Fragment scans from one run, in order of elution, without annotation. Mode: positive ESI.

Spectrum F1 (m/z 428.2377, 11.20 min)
428.2373 <100> | 409.3913 <15> | 408.3879 <23> | 385.2346 <21> | 385.1877 <7> | 287.1199 <7> | 242.2811 <14> | 184.1411 <8> | 149.0460 <10> | 138.1300 <13>

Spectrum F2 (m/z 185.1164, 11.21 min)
185.1157 <100> | 161.9688 <30> | 145.9279 <15> | 144.9577 <13> | 143.9613 <17> | 117.9803 <27> | 116.9784 <14> | 114.9572 <35> | 113.9662 <14> | 99.9720 <15>

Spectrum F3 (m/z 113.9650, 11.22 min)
113.9649 <100> | 108.9592 <11> | 104.0096 <2> | 100.9466 <5> | 100.0064 <6> | 99.0075 <4> | 92.0014 <9> | 91.0030 <16> | 90.9494 <33> | 90.0013 <5>

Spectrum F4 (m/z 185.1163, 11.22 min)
185.1149 <100> | 161.9714 <45> | 143.9180 <21> | 142.9675 <34> | 135.9729 <21> | 132.9702 <23> | 119.9760 <24> | 116.9723 <22> | 115.9650 <42> | 98.9723 <28>

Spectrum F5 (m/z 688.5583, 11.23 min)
685.3281 <9> | 524.9099 <10> | 524.4079 <31> | 523.9098 <80> | 523.4089 <100> | 522.9180 <23> | 403.2294 <16> | 360.3198 <11> | 331.3130 <27> | 117.0895 <10>

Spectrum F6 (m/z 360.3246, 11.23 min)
360.3208 <80> | 341.1929 <11> | 192.1113 <10> | 190.1291 <9> | 167.0372 <10> | 157.0864 <19> | 149.0242 <100> | 99.1214 <31> | 85.1043 <11> | 83.0536 <10>

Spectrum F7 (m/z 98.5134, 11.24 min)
97.0107 <32> | 96.0106 <92> | 95.0133 <7> | 88.0061 <19> | 87.0053 <100> | 82.9977 <3> | 79.0011 <7> | 78.0004 <11>

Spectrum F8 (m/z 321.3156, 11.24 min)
321.3156 <100> | 319.1915 <12> | 304.3148 <12> | 303.3117 <12> | 274.8532 <12> | 260.0648 <12> | 259.1271 <12> | 196.9216 <11> | 141.0541 <11> | 81.0739 <10>

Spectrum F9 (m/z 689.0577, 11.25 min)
687.5142 <12> | 685.4183 <12> | 524.9173 <20> | 524.4123 <26> | 523.9127 <72> | 523.4138 <100> | 385.2352 <12> | 331.3072 <26> | 313.2962 <10> | 137.0588 <15>

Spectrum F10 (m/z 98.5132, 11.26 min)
97.0109 <30> | 96.0108 <65> | 95.0125 <5> | 88.0059 <16> | 87.0051 <100> | 86.0080 <7> | 79.0011 <8> | 77.9998 <13>

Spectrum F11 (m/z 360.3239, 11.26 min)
360.3198 <72> | 321.0399 <11> | 317.2039 <13> | 254.8872 <12> | 235.0646 <13> | 169.0886 <15> | 149.0251 <100> | 139.0736 <14> | 133.1007 <12> | 99.1193 <14>

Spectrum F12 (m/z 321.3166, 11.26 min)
319.3063 <55> | 303.9090 <49> | 300.1342 <49> | 297.8663 <47> | 248.1552 <55> | 248.1013 <100> | 213.1199 <47> | 133.0628 <49> | 107.0843 <44> | 95.0859 <47>

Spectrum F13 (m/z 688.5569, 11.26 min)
525.9196 <25> | 525.4072 <20> | 524.9098 <29> | 524.4073 <45> | 523.9078 <100> | 523.4088 <56> | 522.9114 <31> | 367.2689 <25> | 209.9411 <19> | 85.1043 <33>

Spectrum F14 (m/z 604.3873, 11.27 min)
602.5049 <23> | 601.4919 <26> | 263.1703 <56> | 219.1424 <28> | 207.1021 <29> | 178.1316 <25> | 177.1289 <100> | 163.0752 <47> | 123.0830 <28> | 89.0616 <22>

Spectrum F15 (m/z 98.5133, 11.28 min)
97.0107 <24> | 96.0103 <61> | 90.9481 <8> | 88.0066 <15> | 87.0056 <100> | 86.9794 <3> | 78.9997 <6> | 78.0002 <19> | 77.0033 <3>

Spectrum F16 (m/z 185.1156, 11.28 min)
185.1181 <100> | 179.9836 <12> | 160.9690 <21> | 143.9591 <27> | 132.9705 <12> | 127.9761 <12> | 117.9782 <21> | 116.9550 <14> | 115.9611 <15> | 114.9589 <46>

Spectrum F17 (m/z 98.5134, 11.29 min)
97.0108 <38> | 96.0106 <80> | 95.9118 <4> | 90.9489 <5> | 89.0014 <8> | 88.0071 <21> | 87.0052 <100> | 84.0033 <4> | 82.9979 <6> | 78.0017 <21>

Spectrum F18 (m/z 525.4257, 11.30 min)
525.4259 <98> | 523.4167 <20> | 522.5958 <27> | 509.3893 <14> | 508.4165 <36> | 507.4141 <100> | 439.3086 <14> | 331.3061 <22> | 271.1305 <14> | 137.0101 <8>

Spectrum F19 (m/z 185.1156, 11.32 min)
185.1147 <100> | 161.9698 <35> | 143.9604 <18> | 142.9612 <28> | 132.9703 <11> | 131.9698 <11> | 127.9771 <12> | 117.9801 <15> | 117.9619 <21> | 98.9650 <10>

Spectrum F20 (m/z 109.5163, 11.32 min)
105.0167 <7> | 99.0141 <6> | 97.0103 <6> | 96.0108 <50> | 95.0123 <5> | 88.0054 <5> | 87.0054 <100> | 86.0075 <4> | 82.9982 <5> | 78.0000 <20>

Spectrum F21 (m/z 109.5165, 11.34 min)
106.0171 <3> | 105.0145 <7> | 99.0138 <9> | 98.0157 <4> | 96.0104 <63> | 88.0051 <6> | 87.0052 <100> | 86.0073 <6> | 82.9976 <4> | 78.0002 <26>

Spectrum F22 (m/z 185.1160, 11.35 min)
185.1166 <100> | 179.9845 <11> | 166.9868 <12> | 161.9708 <29> | 143.9594 <21> | 117.9803 <10> | 116.9712 <13> | 115.9680 <13> | 114.9586 <10> | 113.9669 <11>

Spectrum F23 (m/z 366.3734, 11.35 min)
366.3753 <100> | 349.3524 <21> | 295.1530 <20> | 267.1217 <18> | 263.1294 <21> | 177.1654 <20> | 150.0276 <23> | 128.1101 <24> | 113.0624 <25> | 97.1040 <25>

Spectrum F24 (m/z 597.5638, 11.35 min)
597.5657 <100> | 595.4807 <17> | 595.3121 <16> | 428.2296 <14> | 345.2863 <12> | 289.1603 <10> | 235.0945 <14> | 211.0884 <12> | 133.0888 <15> | 123.0421 <11>

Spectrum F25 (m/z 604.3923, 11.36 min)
604.3882 <65> | 601.4781 <35> | 601.4155 <32> | 475.2331 <54> | 263.1659 <87> | 219.1380 <35> | 207.1041 <43> | 177.1278 <100> | 137.0598 <31> | 123.0452 <32>

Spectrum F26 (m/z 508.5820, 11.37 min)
508.5811 <100> | 505.4131 <8> | 479.2093 <11> | 410.2679 <5> | 264.9654 <4> | 227.1955 <5> | 217.9600 <5> | 194.9421 <6> | 153.0576 <6> | 123.0443 <6>

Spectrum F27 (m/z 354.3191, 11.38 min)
354.3190 <70> | 349.3137 <12> | 332.3061 <37> | 331.3035 <100> | 313.2923 <27> | 131.0893 <20> | 117.0735 <14> | 99.0632 <12> | 77.0066 <25> | 75.0263 <16>

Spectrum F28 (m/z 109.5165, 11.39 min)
106.0160 <4> | 105.0159 <5> | 99.0142 <7> | 97.0116 <10> | 96.0105 <48> | 88.0060 <6> | 87.0053 <100> | 86.0072 <5> | 82.9973 <8> | 78.0004 <21>

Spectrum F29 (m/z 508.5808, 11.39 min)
508.5808 <100> | 506.4238 <6> | 506.2856 <7> | 505.3832 <6> | 466.2907 <6> | 327.1815 <7> | 235.9640 <7> | 223.0966 <6> | 194.9398 <7> | 97.0652 <5>

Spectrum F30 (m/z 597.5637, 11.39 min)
597.5587 <100> | 595.3760 <8> | 463.2062 <7> | 428.2379 <10> | 367.1723 <9> | 282.0334 <8> | 267.1151 <8> | 155.1033 <10> | 119.0852 <10> | 95.0135 <7>

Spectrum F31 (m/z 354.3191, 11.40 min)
354.3186 <54> | 349.3115 <12> | 332.3040 <24> | 331.3030 <100> | 314.2922 <11> | 313.2923 <30> | 117.0745 <9> | 113.0805 <9> | 95.0170 <9> | 77.0067 <11>

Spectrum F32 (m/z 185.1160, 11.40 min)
185.1166 <100> | 172.9914 <12> | 163.9690 <9> | 161.9739 <27> | 160.9713 <18> | 143.9606 <24> | 118.9417 <9> | 116.9713 <14> | 114.9591 <26> | 101.9502 <11>

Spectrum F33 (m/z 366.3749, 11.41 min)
366.3773 <100> | 350.3564 <38> | 349.3484 <34> | 349.2001 <28> | 307.1515 <31> | 215.0207 <31> | 209.0786 <37> | 195.1027 <26> | 165.0607 <26> | 100.0780 <28>

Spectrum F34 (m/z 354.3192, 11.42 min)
354.3186 <62> | 332.3032 <17> | 331.3028 <100> | 314.2971 <9> | 313.2932 <34> | 147.0865 <9> | 117.0727 <11> | 95.0170 <10> | 77.0071 <8> | 75.0271 <10>

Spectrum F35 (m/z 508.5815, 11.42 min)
508.5824 <100> | 465.3035 <8> | 403.2339 <6> | 256.2983 <10> | 235.9654 <6> | 204.9374 <6> | 166.9460 <7> | 153.0639 <6> | 151.1182 <6> | 99.1201 <10>

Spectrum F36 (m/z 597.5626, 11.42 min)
597.5600 <100> | 595.5106 <11> | 587.4183 <16> | 433.2993 <20> | 331.3053 <15> | 325.1359 <11> | 297.1342 <11> | 133.0862 <12> | 125.0996 <11> | 85.1007 <10>

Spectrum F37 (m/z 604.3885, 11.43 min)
604.3932 <25> | 601.4644 <20> | 567.3826 <17> | 531.2985 <16> | 263.1627 <32> | 217.1217 <22> | 207.1013 <33> | 177.1278 <100> | 163.0785 <28> | 161.0987 <29>

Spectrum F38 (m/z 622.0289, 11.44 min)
622.0276 <100> | 558.0138 <3> | 540.0072 <11> | 477.9885 <5> | 475.9890 <3> | 331.9529 <4> | 289.9477 <3> | 267.9417 <3> | 246.9225 <4> | 229.9240 <2>

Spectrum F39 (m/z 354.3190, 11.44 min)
354.3207 <49> | 349.3124 <15> | 332.3074 <27> | 331.3032 <100> | 313.2949 <31> | 131.0905 <14> | 113.0796 <9> | 99.0637 <11> | 77.0074 <11> | 75.0274 <13>

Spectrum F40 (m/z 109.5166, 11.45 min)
106.0146 <5> | 99.0147 <7> | 97.0104 <6> | 96.0101 <53> | 95.0124 <4> | 88.0056 <13> | 87.0054 <100> | 86.0078 <6> | 82.9983 <5> | 77.9999 <19>

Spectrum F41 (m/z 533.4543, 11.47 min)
533.4567 <100> | 531.4434 <15> | 531.3461 <9> | 531.2746 <11> | 399.0766 <8> | 368.2827 <9> | 284.3294 <14> | 172.0303 <8> | 123.0440 <10> | 111.0847 <9>

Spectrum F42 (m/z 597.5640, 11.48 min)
597.5582 <100> | 595.3633 <17> | 595.3102 <15> | 595.2651 <16> | 499.9882 <15> | 339.3519 <18> | 181.0830 <14> | 166.0894 <17> | 111.1149 <13> | 94.0394 <14>

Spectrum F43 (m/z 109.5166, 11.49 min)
106.0163 <11> | 105.0152 <13> | 99.0152 <7> | 98.0153 <7> | 97.0110 <13> | 96.0106 <76> | 88.0059 <10> | 87.0055 <100> | 86.0071 <7> | 78.0004 <18>

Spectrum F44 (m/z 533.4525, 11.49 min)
533.4530 <100> | 531.4471 <12> | 531.3837 <10> | 531.3063 <13> | 487.8088 <10> | 329.1637 <9> | 284.3343 <13> | 239.1252 <9> | 188.1028 <9> | 111.1153 <12>

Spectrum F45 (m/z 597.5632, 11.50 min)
597.5610 <100> | 595.3093 <14> | 594.5427 <9> | 594.4093 <11> | 314.2866 <13> | 255.0870 <11> | 223.0927 <12> | 221.1195 <12> | 97.0648 <10> | 85.1017 <16>

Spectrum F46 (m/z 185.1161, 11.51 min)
185.1154 <100> | 166.9854 <9> | 163.9657 <11> | 161.9700 <18> | 148.9861 <7> | 142.9620 <15> | 117.9813 <13> | 117.9599 <8> | 114.9566 <20> | 103.9451 <8>

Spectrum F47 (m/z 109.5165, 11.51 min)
105.0158 <5> | 99.0137 <8> | 98.0149 <6> | 97.0103 <10> | 96.0105 <75> | 88.0046 <8> | 87.0054 <100> | 86.0074 <8> | 78.9986 <5> | 78.0001 <21>

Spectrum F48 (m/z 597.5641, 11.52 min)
597.5646 <100> | 595.3872 <20> | 433.3000 <14> | 428.2381 <19> | 423.2372 <17> | 232.1287 <17> | 211.0977 <18> | 210.1195 <22> | 185.1342 <21> | 133.0881 <16>

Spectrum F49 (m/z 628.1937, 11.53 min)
625.3124 <35> | 445.1161 <27> | 391.3060 <38> | 371.1043 <88> | 355.0742 <100> | 299.0607 <50> | 285.0093 <51> | 281.0508 <50> | 225.0488 <42> | 223.0636 <35>

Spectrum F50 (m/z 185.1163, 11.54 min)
185.1153 <100> | 179.9819 <7> | 166.9851 <7> | 163.9669 <7> | 161.9712 <32> | 143.9580 <12> | 143.9224 <6> | 117.9812 <11> | 115.9609 <11> | 114.9583 <22>

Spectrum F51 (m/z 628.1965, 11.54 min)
625.3205 <33> | 445.1193 <41> | 372.1036 <75> | 371.1023 <100> | 355.0710 <85> | 224.0643 <33> | 223.0638 <79> | 171.0160 <41> | 153.0045 <33> | 137.0072 <38>

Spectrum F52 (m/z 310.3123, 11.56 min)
310.3156 <100> | 293.1364 <35> | 271.0852 <51> | 237.1107 <61> | 185.1287 <32> | 181.0883 <73> | 123.0854 <34> | 100.0745 <41> | 97.1063 <60> | 83.0844 <53>

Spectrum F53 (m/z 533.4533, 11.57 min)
533.4547 <100> | 531.4318 <25> | 530.3394 <11> | 489.7971 <11> | 368.2956 <10> | 183.0998 <9> | 179.1066 <11> | 177.1073 <9> | 163.1539 <11> | 150.0267 <11>

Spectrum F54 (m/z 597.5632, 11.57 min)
597.5621 <100> | 595.4067 <7> | 595.2947 <12> | 594.6119 <7> | 239.0985 <7> | 237.1098 <9> | 228.9975 <9> | 117.0405 <11> | 113.0792 <10> | 85.1012 <7>

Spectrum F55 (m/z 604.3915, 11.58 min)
602.4710 <36> | 601.4717 <45> | 601.4221 <34> | 263.1652 <74> | 209.0782 <29> | 207.1006 <31> | 180.9986 <28> | 177.1251 <100> | 163.0757 <38> | 121.0654 <37>

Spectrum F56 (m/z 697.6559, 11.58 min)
695.5924 <9> | 694.5448 <9> | 676.6011 <10> | 361.3279 <23> | 360.3231 <100> | 325.1699 <8> | 299.0660 <12> | 267.0641 <8> | 251.0926 <9> | 146.0949 <9>

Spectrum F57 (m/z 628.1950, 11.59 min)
626.3529 <22> | 445.1138 <22> | 372.0991 <46> | 371.1028 <100> | 355.0693 <34> | 299.0606 <61> | 285.0129 <57> | 267.0012 <49> | 225.0473 <41> | 223.0619 <46>

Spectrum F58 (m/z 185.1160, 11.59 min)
185.1161 <100> | 161.9716 <31> | 159.9728 <12> | 159.0156 <12> | 139.9887 <20> | 132.9710 <23> | 117.9847 <16> | 116.9734 <13> | 114.9555 <24> | 101.9506 <12>

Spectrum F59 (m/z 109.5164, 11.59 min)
106.0155 <9> | 105.0159 <7> | 99.0147 <12> | 98.0130 <9> | 97.0108 <18> | 96.0106 <64> | 88.0068 <8> | 87.0054 <100> | 86.0062 <6> | 78.0001 <22>

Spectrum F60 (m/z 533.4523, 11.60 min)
533.4551 <100> | 531.4464 <13> | 531.3719 <10> | 271.1792 <9> | 207.1028 <10> | 177.1666 <8> | 149.0280 <14> | 147.1158 <8> | 133.0868 <8> | 123.0412 <15>

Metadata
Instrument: maXis 4G
Run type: blank
Study: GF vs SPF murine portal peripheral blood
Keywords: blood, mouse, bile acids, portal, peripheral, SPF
